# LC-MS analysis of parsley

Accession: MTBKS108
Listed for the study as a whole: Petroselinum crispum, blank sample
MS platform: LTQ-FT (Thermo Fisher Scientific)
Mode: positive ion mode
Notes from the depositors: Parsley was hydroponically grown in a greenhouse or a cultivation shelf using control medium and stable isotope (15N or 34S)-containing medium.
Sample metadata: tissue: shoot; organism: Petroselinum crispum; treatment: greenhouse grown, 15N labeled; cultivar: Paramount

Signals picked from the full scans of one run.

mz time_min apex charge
613.9605 11.48 3.3e4 -
552.5697 11.48 3.0e4 -
671.6708 11.48 2.7e4 -
917.5445 11.48 2.6e4 -
654.7865 11.48 2.5e4 -
616.6642 11.52 1.1e5 -
618.6617 11.52 9.8e4 -
532.7028 11.52 9.5e4 -
870.5469 11.52 9.5e4 -
702.6235 11.52 8.8e4 -
700.6259 11.52 8.5e4 -
786.5852 11.52 7.4e4 -
868.5491 11.52 7.0e4 -
784.5878 11.52 7.0e4 -
208.8841 11.52 5.9e4 -
191.1531 11.52 5.7e4 -
450.7389 11.52 5.1e4 -
280.8184 11.52 4.8e4 -
790.5995 11.52 4.7e4 1
480.4850 11.52 4.4e4 -
168.9298 11.52 4.2e4 -
622.6769 11.52 4.0e4 1
664.6588 11.52 4.0e4 -
872.5450 11.52 4.0e4 -
952.5114 11.52 3.9e4 -
620.6595 11.52 3.6e4 -
704.6216 11.52 3.6e4 -
621.6783 11.52 3.6e4 -
747.6212 11.52 3.6e4 -
875.5612 11.52 3.1e4 1
580.6965 11.52 3.0e4 1
788.5831 11.52 3.0e4 -
1050.4995 11.52 2.9e4 -
832.5816 11.52 2.6e4 -
956.5056 11.52 2.4e4 -
282.8156 11.52 2.2e4 -
191.1538 11.55 9.6e4 -
448.7414 11.55 7.7e4 -
534.7004 11.55 7.5e4 -
364.7798 11.55 7.4e4 -
536.6985 11.55 3.1e4 -
313.0711 11.55 2.3e4 -
602.7661 11.58 1.0e5 -
434.8429 11.58 6.7e4 -
350.8814 11.58 6.6e4 -
581.6642 11.58 4.7e4 -
526.2682 11.58 4.4e4 -
650.0936 11.58 4.3e4 -
613.9769 11.58 4.1e4 -
604.7640 11.58 3.6e4 -
302.9879 11.62 1.1e5 -
266.9201 11.62 4.5e4 -
210.9666 11.65 3.9e4 -
219.0265 11.65 3.2e4 -
477.1707 11.70 5.2e4 -
396.9724 11.70 4.4e4 -
373.0453 11.73 1.1e5 -
529.1418 11.73 7.6e4 -
526.2604 11.73 3.4e4 -
567.0980 11.73 2.5e4 -
581.6454 11.76 1.1e5 -
526.2518 11.76 1.0e5 -
650.0689 11.76 9.3e4 -
480.4918 11.76 7.1e4 -
552.5591 11.76 6.5e4 -
1105.0905 11.76 5.5e4 -
442.0550 11.76 5.0e4 -
850.0808 11.76 4.4e4 -
356.4958 11.76 3.8e4 -
789.3616 11.76 3.4e4 -
185.0697 11.76 3.3e4 -
526.2435 11.80 1.1e5 -
650.0601 11.80 1.1e5 -
480.4847 11.80 8.7e4 -
442.0459 11.80 5.3e4 -
381.0716 11.80 4.7e4 -
371.0891 11.80 4.7e4 -
409.3085 11.80 4.2e4 -
150.0730 11.80 3.9e4 -
356.4901 11.80 3.6e4 -
502.3243 11.80 3.6e4 -
631.2153 11.80 3.4e4 -
499.1152 11.80 2.9e4 -
297.1256 11.80 2.8e4 -
185.0704 11.80 2.7e4 -
425.0466 11.80 2.4e4 -
613.9419 11.83 1.1e5 -
552.5487 11.83 9.3e4 -
840.0288 11.83 8.7e4 -
1381.3159 11.83 8.5e4 -
1105.0659 11.83 7.5e4 -
409.3013 11.83 6.9e4 -
850.0625 11.83 6.9e4 -
764.3168 11.83 6.6e4 -
442.0406 11.83 6.2e4 -
356.4858 11.83 5.6e4 -
789.3463 11.83 5.3e4 -
592.2621 11.83 4.8e4 -
502.3171 11.83 4.7e4 -
838.3484 11.83 4.2e4 -
1113.0497 11.83 4.2e4 -
381.0594 11.83 3.7e4 -
315.7445 11.83 3.7e4 -
334.8887 11.83 2.9e4 -
425.0391 11.83 2.6e4 -
650.0819 11.83 2.6e4 -
613.9679 11.83 2.3e4 -
650.0295 11.87 1.1e5 -
613.9212 11.87 1.0e5 -
480.4788 11.87 9.1e4 -
690.6555 11.87 8.8e4 -
736.6921 11.87 8.3e4 -
1105.0288 11.87 7.3e4 -
741.3218 11.87 7.2e4 -
297.1290 11.87 5.6e4 -
889.3824 11.87 5.5e4 3
988.4230 11.87 5.5e4 -
519.2274 11.87 5.5e4 -
565.1419 11.87 4.2e4 -
334.8848 11.87 4.1e4 -
690.2854 11.87 3.8e4 -
381.0541 11.87 3.8e4 -
148.0735 11.87 3.5e4 -
690.6830 11.90 1.0e5 -
736.7261 11.90 9.4e4 -
409.2965 11.90 4.7e4 -
920.8995 11.90 4.4e4 -
148.0729 11.90 3.6e4 -
815.2890 11.90 3.6e4 -
315.7488 11.90 3.0e4 -
912.3799 11.90 2.7e4 -
490.1888 11.90 2.6e4 -
1381.2785 11.94 1.0e5 -
650.0375 11.94 1.0e5 -
850.0439 11.94 6.6e4 -
789.3248 11.94 5.6e4 -
409.2834 11.94 4.3e4 -
315.7356 11.94 2.4e4 -
593.2465 11.94 2.3e4 -
480.4693 11.97 1.1e5 -
552.5348 11.97 9.6e4 -
409.2888 11.97 6.9e4 -
442.0329 11.97 6.9e4 -
356.4808 11.97 5.6e4 -
502.3075 11.97 5.6e4 -
334.8743 11.97 5.3e4 -
315.7395 11.97 3.4e4 -
505.1653 12.00 5.1e4 -
381.0674 12.00 2.7e4 -
149.0569 12.03 1.1e5 -
581.6020 12.03 1.1e5 -
493.2016 12.03 1.1e5 -
613.9112 12.03 8.6e4 -
526.2118 12.07 1.1e5 -
480.4555 12.07 8.0e4 -
381.0483 12.07 2.7e4 -
425.0195 12.07 2.4e4 -
297.1072 12.10 7.2e4 -
505.1524 12.10 6.4e4 -
389.1412 12.10 4.9e4 -
789.3363 12.10 3.6e4 -
334.8793 12.10 2.4e4 -
552.5246 12.13 7.1e4 -
387.1257 12.13 3.2e4 -
329.1205 12.16 4.7e4 -
667.2049 12.16 2.4e4 -
581.6399 12.20 7.4e4 -
690.6930 12.20 5.1e4 -
623.2148 12.20 4.1e4 -
311.1228 12.22 4.0e4 -
850.0854 12.22 3.6e4 -
409.3101 12.22 2.9e4 -
502.3343 12.22 2.8e4 -
303.1412 12.22 2.7e4 -
219.0256 12.22 2.5e4 -
1004.6399 12.22 2.5e4 -
581.6478 12.25 7.4e4 -
526.2505 12.25 7.1e4 -
650.0747 12.25 6.5e4 -
480.4946 12.25 4.6e4 -
581.6601 12.25 4.4e4 -
480.5018 12.25 3.6e4 -
789.3708 12.25 2.7e4 -
613.9572 12.28 5.7e4 -
736.7475 12.28 5.2e4 -
1105.0964 12.28 4.5e4 -
381.0797 12.31 6.9e4 -
362.1648 12.31 5.6e4 -
521.1836 12.34 5.3e4 1
267.1200 12.34 3.2e4 -
411.0891 12.34 2.9e4 -
493.1790 12.34 2.6e4 -
526.2140 12.38 8.0e4 -
523.1991 12.38 7.9e4 -
242.1233 12.38 7.0e4 -
413.1050 12.38 4.7e4 -
200.1120 12.38 4.4e4 -
409.2816 12.38 3.6e4 -
755.2187 12.38 2.6e4 -
581.6121 12.41 7.4e4 -
